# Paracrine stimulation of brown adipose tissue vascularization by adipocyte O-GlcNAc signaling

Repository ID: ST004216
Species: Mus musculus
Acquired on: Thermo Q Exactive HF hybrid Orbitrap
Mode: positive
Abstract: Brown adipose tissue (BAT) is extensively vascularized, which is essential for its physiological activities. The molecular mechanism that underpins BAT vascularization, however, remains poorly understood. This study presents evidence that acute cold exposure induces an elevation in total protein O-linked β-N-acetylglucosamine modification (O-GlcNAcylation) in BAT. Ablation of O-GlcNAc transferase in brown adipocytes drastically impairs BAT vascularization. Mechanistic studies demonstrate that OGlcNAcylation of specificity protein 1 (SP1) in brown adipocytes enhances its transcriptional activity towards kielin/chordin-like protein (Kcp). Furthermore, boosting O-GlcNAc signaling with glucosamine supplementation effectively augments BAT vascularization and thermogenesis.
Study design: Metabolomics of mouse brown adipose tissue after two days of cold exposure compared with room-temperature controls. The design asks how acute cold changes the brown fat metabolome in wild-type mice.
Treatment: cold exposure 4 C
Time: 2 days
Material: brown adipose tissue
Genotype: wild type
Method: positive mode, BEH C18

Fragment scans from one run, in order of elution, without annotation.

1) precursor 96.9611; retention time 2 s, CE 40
1. 55.935:1000

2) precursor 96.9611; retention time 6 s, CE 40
1. 55.935:1000

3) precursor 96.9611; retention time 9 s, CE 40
1. 55.935:1000

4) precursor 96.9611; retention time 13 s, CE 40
1. 55.935:1000

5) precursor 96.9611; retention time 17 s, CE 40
1. 55.935:1000

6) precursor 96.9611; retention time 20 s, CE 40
1. 55.935:1000

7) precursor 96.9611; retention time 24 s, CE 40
1. 55.935:1000

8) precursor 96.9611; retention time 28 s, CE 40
1. 55.935:1000

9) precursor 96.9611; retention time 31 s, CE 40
1. 55.935:1000

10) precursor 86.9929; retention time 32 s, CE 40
1. 68.982:465
2. 86.993:1000

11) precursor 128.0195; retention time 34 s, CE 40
1. 52.800:926
2. 58.459:841
3. 71.596:918
4. 105.004:1000
5. 113.543:964
6. 122.470:994

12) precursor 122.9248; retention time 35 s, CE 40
1. 80.050:822
2. 94.930:1000
3. 95.353:753
4. 111.290:716
5. 119.486:758

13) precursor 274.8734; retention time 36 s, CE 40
1. 122.925:1000
2. 190.912:68
3. 206.886:28
4. 207.051:38

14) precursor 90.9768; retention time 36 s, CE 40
1. 50.796:1000
2. 53.716:781
3. 54.313:886
4. 66.501:825
5. 75.156:921
6. 84.538:890
7. 86.634:890
8. 88.366:910

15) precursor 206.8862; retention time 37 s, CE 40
1. 60.081:34
2. 104.107:1000
3. 122.925:380

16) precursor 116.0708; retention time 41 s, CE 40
1. 70.065:1000
2. 116.071:182

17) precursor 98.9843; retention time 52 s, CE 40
1. 98.984:1000

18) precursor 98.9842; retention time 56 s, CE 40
1. 98.984:1000

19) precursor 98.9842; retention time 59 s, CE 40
1. 98.984:1000

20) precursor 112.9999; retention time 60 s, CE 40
1. 70.029:23
2. 96.008:16
3. 98.984:11
4. 113.000:1000

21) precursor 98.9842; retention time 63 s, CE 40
1. 98.984:1000

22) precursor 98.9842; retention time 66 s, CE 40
1. 98.984:1000

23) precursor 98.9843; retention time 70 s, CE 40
1. 98.984:1000

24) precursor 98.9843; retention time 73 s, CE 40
1. 98.984:1000

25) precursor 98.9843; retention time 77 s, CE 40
1. 57.935:10
2. 98.984:1000

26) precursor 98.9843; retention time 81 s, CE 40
1. 57.935:9
2. 98.984:1000

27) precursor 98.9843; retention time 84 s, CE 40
1. 57.935:11
2. 98.984:1000

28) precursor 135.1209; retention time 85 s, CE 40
1. 89.115:1000

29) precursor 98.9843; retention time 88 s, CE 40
1. 57.935:17
2. 98.984:1000

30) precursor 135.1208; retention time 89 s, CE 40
1. 89.115:1000

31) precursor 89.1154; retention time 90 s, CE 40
1. 71.083:45
2. 72.089:67
3. 89.115:1000

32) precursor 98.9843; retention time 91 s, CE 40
1. 57.935:15
2. 98.984:1000

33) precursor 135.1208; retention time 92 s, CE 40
1. 89.115:1000
2. 135.121:25

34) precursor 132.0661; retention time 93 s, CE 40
1. 69.070:56
2. 86.097:1000

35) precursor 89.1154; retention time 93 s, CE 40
1. 60.049:47
2. 67.899:52
3. 72.089:119
4. 89.115:1000

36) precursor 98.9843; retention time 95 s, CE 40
1. 57.935:17
2. 98.984:1000

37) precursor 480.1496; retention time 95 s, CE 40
1. 97.029:77
2. 137.046:1000
3. 349.056:46

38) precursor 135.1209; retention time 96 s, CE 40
1. 89.115:1000

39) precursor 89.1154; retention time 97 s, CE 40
1. 50.010:37
2. 60.958:47
3. 65.962:41
4. 72.089:95
5. 89.115:1000

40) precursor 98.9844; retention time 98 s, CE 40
1. 57.935:19
2. 98.984:1000

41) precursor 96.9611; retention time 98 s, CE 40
1. 55.935:1000
2. 69.034:73

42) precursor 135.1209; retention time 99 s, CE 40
1. 89.115:1000
2. 135.121:26

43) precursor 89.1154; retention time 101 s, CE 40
1. 60.958:82
2. 70.952:37
3. 72.089:87
4. 89.115:1000

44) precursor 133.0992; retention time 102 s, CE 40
1. 86.097:204
2. 87.100:1000

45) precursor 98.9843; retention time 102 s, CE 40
1. 57.935:26
2. 98.984:1000

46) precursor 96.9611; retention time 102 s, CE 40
1. 55.935:1000
2. 69.034:48

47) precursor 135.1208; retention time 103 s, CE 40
1. 89.115:1000
2. 135.121:22

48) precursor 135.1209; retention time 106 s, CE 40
1. 89.115:1000
2. 135.121:26

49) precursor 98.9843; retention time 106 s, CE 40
1. 57.935:30
2. 98.984:1000

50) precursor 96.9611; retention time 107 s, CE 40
1. 55.935:1000
2. 69.034:39

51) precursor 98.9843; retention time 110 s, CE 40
1. 57.935:32
2. 98.984:1000

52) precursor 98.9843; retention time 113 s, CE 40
1. 57.935:40
2. 98.984:1000

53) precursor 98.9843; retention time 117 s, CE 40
1. 57.935:42
2. 98.984:1000

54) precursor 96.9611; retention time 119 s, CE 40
1. 55.935:1000
2. 69.034:25

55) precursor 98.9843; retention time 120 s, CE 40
1. 57.935:40
2. 98.984:1000

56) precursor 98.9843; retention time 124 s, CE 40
1. 57.935:44
2. 98.984:1000

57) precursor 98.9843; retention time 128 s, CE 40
1. 57.935:39
2. 98.984:1000

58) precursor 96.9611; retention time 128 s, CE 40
1. 55.935:1000
2. 69.034:21

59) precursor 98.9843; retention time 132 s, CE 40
1. 57.935:49
2. 98.984:1000

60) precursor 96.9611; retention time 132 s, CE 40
1. 55.935:1000
2. 69.034:21
